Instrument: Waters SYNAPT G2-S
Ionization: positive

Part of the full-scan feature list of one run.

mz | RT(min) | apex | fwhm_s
626.374 | 13.89 | 2.7e2 | 2
810.593 | 13.89 | 2.4e2 | 2
938.739 | 13.89 | 2.3e2 | 2
599.497 | 13.90 | 3.8e2 | 3
956.699 | 13.90 | 3.5e2 | 3
633.508 | 13.90 | 3.3e2 | 6
523.471 | 13.90 | 3.1e2 | 4
399.305 | 13.90 | 3.1e2 | 2
869.726 | 13.90 | 3.1e2 | 3
820.647 | 13.90 | 2.7e2 | 3
859.591 | 13.90 | 2.4e2 | 2
942.719 | 13.90 | 5.6e2 | 2
413.263 | 13.90 | 5.3e2 | 4
783.582 | 13.90 | 4.3e2 | 4
313.366 | 13.90 | 4.0e2 | 2
801.579 | 13.90 | 2.7e2 | 1
370.355 | 13.90 | 2.5e2 | 4
984.725 | 13.90 | 2.5e2 | 4
644.494 | 13.90 | 2.4e2 | 2
527.436 | 13.91 | 4.6e2 | 4
784.583 | 13.91 | 4.3e2 | 4
977.735 | 13.91 | 3.3e2 | 3
187.145 | 13.91 | 3.1e2 | 5
816.568 | 13.91 | 2.7e2 | 3
151.097 | 13.91 | 4.4e2 | 4
622.792 | 13.91 | 3.7e2 | 10
738.443 | 13.91 | 3.5e2 | 3
942.690 | 13.91 | 3.2e2 | 4
192.160 | 13.91 | 3.1e2 | 4
773.545 | 13.91 | 2.6e2 | 2
955.673 | 13.91 | 2.4e2 | 7
124.087 | 13.91 | 5.3e2 | 3
762.421 | 13.91 | 4.7e2 | 5
813.544 | 13.91 | 4.6e2 | 8
605.477 | 13.91 | 4.5e2 | 10
632.563 | 13.91 | 3.5e2 | 4
617.509 | 13.91 | 3.2e2 | 4
556.443 | 13.91 | 3.1e2 | 7
888.735 | 13.91 | 2.7e2 | 2
827.590 | 13.91 | 2.7e2 | 2
